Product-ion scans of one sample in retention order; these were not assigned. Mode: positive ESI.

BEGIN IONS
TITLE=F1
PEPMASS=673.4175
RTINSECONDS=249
75.011 12
85.033 21
99.015 22
111.016 42
115.048 36
137.108 22
143.046 100
147.093 20
155.084 16
161.111 26
165.106 14
175.076 17
189.108 12
207.120 29
221.137 33
225.132 32
239.149 13
257.161 23
END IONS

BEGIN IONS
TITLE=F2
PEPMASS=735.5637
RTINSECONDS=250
109.073 100
110.077 10
127.049 12
141.067 87
141.103 55
167.086 48
193.104 46
199.113 10
219.122 30
219.159 16
225.133 12
245.140 15
250.202 37
251.188 11
268.251 16
271.157 10
277.205 11
479.346 11
END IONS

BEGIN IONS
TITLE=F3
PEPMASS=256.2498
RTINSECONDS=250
74.025 2
79.022 2
83.056 2
88.045 11
93.038 2
95.056 3
100.043 2
102.062 12
116.079 4
144.115 3
149.106 2
158.132 3
200.184 2
214.201 2
256.249 100
END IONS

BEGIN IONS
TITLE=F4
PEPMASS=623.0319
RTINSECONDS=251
269.923 4
289.932 5
331.944 9
351.952 7
353.947 5
393.965 18
395.961 4
413.972 10
415.968 11
455.982 16
457.981 6
475.991 18
477.985 34
540.004 91
541.006 10
558.015 28
623.032 100
END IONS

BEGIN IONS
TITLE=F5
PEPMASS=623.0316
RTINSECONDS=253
289.931 6
291.927 4
331.943 8
351.951 7
393.964 17
413.971 11
415.968 11
455.984 17
457.979 6
475.989 18
477.985 35
540.004 82
541.007 9
558.015 28
621.270 5
623.031 100
END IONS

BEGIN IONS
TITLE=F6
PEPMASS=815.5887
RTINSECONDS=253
757.551 1
815.588 100
END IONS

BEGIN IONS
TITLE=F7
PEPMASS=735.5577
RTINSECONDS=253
109.073 38
121.074 10
141.067 29
141.103 18
167.085 23
191.161 10
193.104 12
219.122 15
219.158 47
250.202 100
251.204 11
268.251 64
286.181 19
311.249 10
454.233 9
472.241 17
669.295 7
701.316 7
END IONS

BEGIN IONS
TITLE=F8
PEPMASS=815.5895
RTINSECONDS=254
815.589 100
END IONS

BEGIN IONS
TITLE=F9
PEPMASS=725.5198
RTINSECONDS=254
679.397 1
725.519 100
END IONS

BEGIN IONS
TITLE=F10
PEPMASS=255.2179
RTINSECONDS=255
69.036 22
79.022 31
81.038 55
83.017 19
83.054 65
88.045 16
93.039 64
95.055 30
97.035 27
97.072 21
102.061 25
107.057 100
109.074 25
111.052 25
121.075 52
135.093 56
149.109 44
163.127 28
END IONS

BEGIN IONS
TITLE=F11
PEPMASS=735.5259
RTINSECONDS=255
109.073 1
121.075 1
163.127 1
191.162 1
194.135 1
219.159 4
250.202 8
251.204 1
268.250 5
269.256 1
286.181 2
311.248 1
472.241 1
669.294 1
701.320 1
702.323 1
735.525 100
END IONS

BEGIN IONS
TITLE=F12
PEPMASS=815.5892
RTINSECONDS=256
815.589 100
END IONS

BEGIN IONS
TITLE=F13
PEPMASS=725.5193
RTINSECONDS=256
173.134 1
539.279 1
651.372 1
679.406 1
723.442 1
725.520 100
END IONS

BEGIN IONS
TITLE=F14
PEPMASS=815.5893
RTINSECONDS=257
815.589 100
END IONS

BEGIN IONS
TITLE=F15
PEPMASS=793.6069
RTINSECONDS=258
109.037 9
109.073 82
131.060 10
141.067 100
141.104 72
142.070 13
143.062 10
155.084 13
167.085 63
187.092 12
193.103 55
199.115 10
219.121 41
225.131 11
245.139 18
251.187 13
277.203 12
537.389 9
END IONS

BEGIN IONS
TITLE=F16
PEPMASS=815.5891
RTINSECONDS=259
815.589 100
END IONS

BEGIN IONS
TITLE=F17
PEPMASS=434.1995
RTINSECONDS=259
153.038 10
166.047 4
344.232 18
345.236 4
380.210 100
381.213 25
382.208 29
383.210 5
398.221 30
399.224 7
400.219 11
434.199 5
END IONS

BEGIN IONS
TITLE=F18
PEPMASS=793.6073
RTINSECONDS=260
109.073 86
127.050 10
141.067 100
141.104 79
142.070 11
155.083 10
167.085 61
187.094 12
193.103 56
199.114 14
219.122 33
225.132 15
225.168 10
245.139 19
251.183 10
277.166 12
277.204 18
537.391 11
END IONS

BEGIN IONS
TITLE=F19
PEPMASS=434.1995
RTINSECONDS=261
153.038 12
166.047 5
338.161 3
344.232 17
345.235 4
380.210 100
381.213 25
382.208 31
383.211 5
398.222 30
399.225 7
400.218 11
416.187 3
434.199 5
END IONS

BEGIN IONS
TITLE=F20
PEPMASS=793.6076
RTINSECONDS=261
109.036 10
109.073 78
110.077 9
127.049 12
141.067 100
141.104 73
155.084 8
161.073 10
167.085 58
187.092 13
193.103 54
199.114 9
219.122 36
225.131 11
245.138 22
251.186 10
277.166 10
495.266 9
END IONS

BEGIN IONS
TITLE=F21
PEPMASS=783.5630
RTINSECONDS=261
780.495 2
781.505 1
783.563 100
END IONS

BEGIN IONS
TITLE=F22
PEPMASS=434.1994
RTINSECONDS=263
153.038 12
166.047 4
338.162 3
344.232 17
345.234 4
380.210 100
381.214 26
382.208 34
383.211 5
398.221 31
399.224 7
400.220 10
434.199 5
END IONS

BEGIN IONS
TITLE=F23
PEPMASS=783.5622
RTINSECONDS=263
127.049 1
143.119 1
307.176 1
495.292 1
779.489 1
780.489 2
781.504 3
783.562 100
END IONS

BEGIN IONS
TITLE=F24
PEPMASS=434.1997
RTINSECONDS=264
152.030 3
153.038 11
166.047 4
344.232 16
345.235 4
380.210 100
381.213 26
382.207 32
383.210 5
398.221 30
399.224 7
400.218 10
434.198 5
END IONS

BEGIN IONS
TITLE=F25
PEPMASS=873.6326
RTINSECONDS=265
404.305 1
440.284 1
873.632 100
END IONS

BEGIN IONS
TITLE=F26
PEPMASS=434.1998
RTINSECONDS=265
153.038 12
166.048 6
344.232 16
345.235 4
380.210 100
381.213 26
382.208 30
383.209 5
398.221 26
399.224 7
400.220 9
416.188 3
434.199 4
END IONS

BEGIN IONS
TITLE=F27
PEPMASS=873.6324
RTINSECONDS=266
873.499 1
873.630 100
END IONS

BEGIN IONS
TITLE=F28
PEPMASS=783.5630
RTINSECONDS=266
109.074 1
111.089 1
143.121 1
205.141 1
257.169 1
369.185 1
404.310 1
489.135 1
495.301 1
496.288 1
537.133 1
779.494 2
780.345 1
780.500 10
781.440 2
781.508 11
783.562 100
END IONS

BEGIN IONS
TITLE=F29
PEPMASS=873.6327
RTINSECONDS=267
873.632 100
END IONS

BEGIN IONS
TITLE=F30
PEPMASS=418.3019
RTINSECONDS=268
88.045 4
102.062 4
120.075 13
350.297 100
351.299 24
364.313 31
365.315 6
382.325 6
386.276 42
387.279 12
388.272 11
400.293 12
402.293 5
418.302 7
END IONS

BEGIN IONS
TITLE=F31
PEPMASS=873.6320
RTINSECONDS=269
797.356 1
873.632 100
END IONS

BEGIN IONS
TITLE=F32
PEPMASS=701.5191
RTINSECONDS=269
254.235 1
268.253 1
311.250 1
313.265 1
479.364 1
537.417 1
698.440 2
699.454 4
701.519 100
END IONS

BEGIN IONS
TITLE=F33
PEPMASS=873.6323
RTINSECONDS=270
157.099 1
793.441 1
794.440 1
797.344 1
798.355 1
799.349 2
800.343 1
871.479 1
873.631 100
END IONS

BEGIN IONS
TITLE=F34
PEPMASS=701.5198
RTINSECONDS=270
698.447 2
699.448 2
701.519 100
END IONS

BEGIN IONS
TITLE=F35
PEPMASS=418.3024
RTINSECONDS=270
102.062 5
120.076 18
350.296 100
351.302 26
364.312 36
365.316 8
382.322 4
386.274 10
388.274 6
400.292 4
418.303 4
END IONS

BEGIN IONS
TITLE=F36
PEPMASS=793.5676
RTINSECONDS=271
311.251 1
376.312 1
467.265 1
495.267 1
567.317 1
653.379 1
735.431 1
736.440 1
777.478 1
779.496 1
791.505 1
793.568 100
END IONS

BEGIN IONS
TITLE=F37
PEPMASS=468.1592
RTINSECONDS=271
153.038 13
358.213 10
378.194 67
379.198 17
380.193 19
394.190 11
396.196 4
414.172 100
415.176 24
416.169 58
417.175 8
418.165 7
430.167 30
431.170 7
432.180 45
433.183 12
434.181 26
468.159 9
END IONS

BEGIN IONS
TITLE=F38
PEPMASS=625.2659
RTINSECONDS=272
393.964 4
475.991 3
477.986 6
538.256 4
540.004 14
558.013 5
622.029 100
623.031 27
625.266 8
END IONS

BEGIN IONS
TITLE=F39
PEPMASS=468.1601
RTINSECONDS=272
153.038 17
187.088 6
358.212 13
378.194 72
379.198 16
380.193 19
394.189 9
396.193 7
414.172 100
415.176 25
416.170 59
417.173 9
430.168 32
431.173 8
432.180 48
433.184 12
434.180 26
468.160 9
END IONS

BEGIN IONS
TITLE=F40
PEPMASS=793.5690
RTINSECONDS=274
791.500 1
793.568 100
END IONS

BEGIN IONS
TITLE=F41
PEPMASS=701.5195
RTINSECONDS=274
269.161 1
311.248 2
505.388 1
698.440 2
699.448 2
701.518 100
END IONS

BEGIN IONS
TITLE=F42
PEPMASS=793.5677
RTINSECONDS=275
791.503 1
793.568 100
END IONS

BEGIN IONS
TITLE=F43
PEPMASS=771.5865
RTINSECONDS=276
115.084 58
116.090 6
117.063 33
173.133 100
174.135 13
189.129 6
231.181 6
251.192 6
311.247 13
325.230 6
343.246 8
467.288 9
511.291 8
512.290 12
593.439 17
609.267 6
768.498 23
769.491 18
END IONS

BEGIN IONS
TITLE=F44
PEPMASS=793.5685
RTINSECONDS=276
793.422 1
793.568 100
END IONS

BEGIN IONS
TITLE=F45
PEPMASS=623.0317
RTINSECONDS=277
289.932 6
331.943 9
351.951 7
393.963 16
413.971 11
415.967 11
455.983 17
457.978 6
475.990 16
477.986 32
540.004 86
541.007 9
558.015 24
623.032 100
END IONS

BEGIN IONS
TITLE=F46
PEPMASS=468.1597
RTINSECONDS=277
109.073 6
153.038 20
358.212 7
370.245 8
378.194 75
379.198 12
380.192 21
394.193 9
406.223 6
414.172 100
415.177 25
416.170 60
417.174 8
418.167 7
430.168 16
432.180 35
433.186 10
434.180 19
END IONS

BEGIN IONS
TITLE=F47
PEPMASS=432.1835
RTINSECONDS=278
126.011 3
169.034 9
182.044 8
360.228 30
361.231 7
396.206 100
397.209 26
398.203 34
399.206 6
432.183 5
END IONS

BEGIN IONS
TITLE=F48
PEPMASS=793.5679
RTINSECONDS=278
480.282 1
791.510 1
793.568 100
END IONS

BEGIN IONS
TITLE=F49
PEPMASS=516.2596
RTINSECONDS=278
362.298 40
363.301 10
398.276 100
399.279 25
400.273 29
401.276 5
444.303 15
445.308 3
480.281 22
481.284 6
482.280 6
END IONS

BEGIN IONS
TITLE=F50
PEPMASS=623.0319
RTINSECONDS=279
289.931 6
331.943 10
351.951 6
353.945 4
393.964 17
413.971 11
415.967 11
455.983 14
457.977 5
475.988 18
477.985 32
478.986 4
540.004 81
541.006 10
558.015 27
623.031 100
END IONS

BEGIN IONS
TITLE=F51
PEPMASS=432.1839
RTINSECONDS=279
126.011 3
169.035 9
182.044 8
360.228 22
361.231 5
396.206 100
397.209 26
398.203 32
399.206 6
432.183 5
END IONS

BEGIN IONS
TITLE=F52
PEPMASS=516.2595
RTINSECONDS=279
362.298 23
363.302 5
398.276 100
399.279 27
400.274 29
401.276 5
444.304 9
480.281 23
481.285 6
482.280 6
END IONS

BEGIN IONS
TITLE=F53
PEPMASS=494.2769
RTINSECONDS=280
102.063 5
162.091 15
362.297 15
363.300 4
390.294 7
398.276 100
399.279 25
400.274 29
401.277 6
426.272 41
427.275 11
428.270 12
434.253 19
435.257 5
436.251 12
462.249 8
464.246 5
494.277 5
END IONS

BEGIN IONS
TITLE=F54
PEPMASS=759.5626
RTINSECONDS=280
311.245 1
480.283 1
759.562 100
END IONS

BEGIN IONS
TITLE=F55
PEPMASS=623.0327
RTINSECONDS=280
289.932 5
290.915 4
331.944 11
351.952 7
393.964 18
395.961 4
413.972 11
415.967 12
455.983 15
457.979 6
475.990 18
477.985 30
540.004 83
541.006 9
558.016 27
623.032 100
END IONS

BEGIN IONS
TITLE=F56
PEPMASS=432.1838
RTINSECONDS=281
126.011 4
169.035 10
182.044 9
360.228 23
361.231 6
396.206 100
397.209 26
398.203 34
399.206 5
432.184 4
END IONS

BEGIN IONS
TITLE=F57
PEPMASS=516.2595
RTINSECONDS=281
362.298 17
363.301 4
398.276 100
399.279 26
400.274 29
401.277 5
444.304 6
480.282 20
481.285 5
482.280 6
END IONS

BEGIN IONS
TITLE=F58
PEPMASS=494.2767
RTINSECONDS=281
102.062 5
162.091 14
362.298 14
390.294 5
398.276 100
399.279 26
400.274 30
401.276 5
426.272 42
427.275 11
428.270 12
434.253 18
435.256 5
436.250 13
458.299 4
462.249 7
464.247 5
494.277 4
END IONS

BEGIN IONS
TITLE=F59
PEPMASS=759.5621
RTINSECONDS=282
311.247 1
325.228 1
398.273 1
480.279 1
759.561 100
END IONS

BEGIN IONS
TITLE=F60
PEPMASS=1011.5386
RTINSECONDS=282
398.276 22
399.279 5
400.272 7
444.304 8
480.281 100
481.285 27
482.280 30
483.282 8
516.259 33
517.262 9
518.257 20
519.259 5
520.254 3
END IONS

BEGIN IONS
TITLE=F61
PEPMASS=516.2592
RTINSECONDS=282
362.298 14
363.302 4
398.276 100
399.279 26
400.274 29
401.277 5
444.303 4
480.281 20
481.284 5
482.280 6
END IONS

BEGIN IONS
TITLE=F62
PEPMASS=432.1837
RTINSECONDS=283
169.035 7
182.043 8
360.227 20
361.231 5
396.206 100
397.209 26
398.203 33
399.207 5
432.184 4
END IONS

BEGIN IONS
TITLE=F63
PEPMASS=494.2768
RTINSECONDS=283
102.062 5
162.091 13
362.297 10
390.294 4
398.276 100
399.279 26
400.274 30
401.277 5
426.272 42
427.275 11
428.269 12
434.253 18
435.257 5
436.251 12
458.298 4
462.249 7
464.247 5
494.275 4
END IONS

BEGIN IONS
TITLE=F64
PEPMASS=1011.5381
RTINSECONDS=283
398.276 22
399.279 5
400.275 7
444.303 5
480.281 100
481.285 28
482.280 31
483.282 7
516.259 34
517.262 10
518.256 20
519.259 5
END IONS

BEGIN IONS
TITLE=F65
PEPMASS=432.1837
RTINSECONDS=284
169.034 8
182.044 8
360.228 19
361.231 5
396.206 100
397.209 26
398.204 33
399.206 5
432.184 4
END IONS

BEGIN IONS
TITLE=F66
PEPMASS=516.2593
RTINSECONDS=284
362.298 12
398.276 100
399.279 26
400.274 29
401.277 5
444.304 3
480.282 20
481.285 5
482.279 6
END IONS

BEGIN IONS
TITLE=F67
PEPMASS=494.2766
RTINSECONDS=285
102.062 4
144.078 3
162.091 13
362.298 9
390.293 4
398.276 100
399.279 25
400.273 30
401.277 5
426.272 41
427.275 10
428.269 12
434.253 18
435.257 5
436.251 13
462.249 7
464.246 4
494.276 4
END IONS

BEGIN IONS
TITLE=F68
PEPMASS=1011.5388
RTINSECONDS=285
398.276 22
399.279 6
400.274 7
444.304 4
480.282 100
481.285 27
482.280 31
483.283 8
516.259 35
517.262 10
518.257 20
519.260 5
520.255 3
END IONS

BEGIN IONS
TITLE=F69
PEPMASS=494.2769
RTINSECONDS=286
102.062 5
144.078 4
162.091 13
362.298 8
398.276 100
399.279 26
400.274 28
401.276 5
426.272 39
427.276 10
428.270 13
434.254 17
435.257 5
436.251 12
458.299 3
462.250 6
464.247 4
494.277 3
END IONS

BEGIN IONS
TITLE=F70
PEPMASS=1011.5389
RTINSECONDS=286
398.276 23
399.279 6
400.274 7
480.282 100
481.285 27
482.280 30
483.283 8
516.259 32
517.263 9
518.257 21
519.260 5
END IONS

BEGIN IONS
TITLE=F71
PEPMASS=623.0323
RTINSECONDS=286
393.965 4
413.972 3
415.966 4
455.984 4
475.990 7
477.986 14
531.237 10
532.241 4
540.004 40
541.007 6
549.248 5
558.015 12
559.233 7
591.260 28
592.264 11
623.032 100
END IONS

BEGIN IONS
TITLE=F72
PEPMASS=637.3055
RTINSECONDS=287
147.093 7
239.032 5
337.015 30
349.189 7
393.080 34
394.083 6
469.114 8
525.178 40
526.182 11
551.262 6
552.272 20
553.274 9
581.242 100
582.245 35
583.249 6
621.273 5
634.385 6
637.306 31
END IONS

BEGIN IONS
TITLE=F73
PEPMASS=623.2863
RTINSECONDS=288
331.944 10
393.964 19
413.972 13
415.966 12
455.983 21
475.990 22
477.986 38
531.237 29
532.242 13
540.004 100
541.008 11
549.249 26
550.250 10
558.016 33
559.233 22
591.260 49
592.262 22
623.286 87
END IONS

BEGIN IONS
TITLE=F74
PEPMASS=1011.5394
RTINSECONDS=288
398.276 21
399.278 5
400.274 6
480.281 100
481.285 28
482.280 30
483.282 7
516.259 40
517.262 11
518.257 24
519.260 7
520.255 3
END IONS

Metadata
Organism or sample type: Moorena bouillonii
Instrument: impact HD
Sample: material: cyanobacterial biomass; extract: dichloromethane-methanol (2:1); setting: Solomon Islands; shrimp association: shrimp
Title: Moorena bouillonii extracts
MassIVE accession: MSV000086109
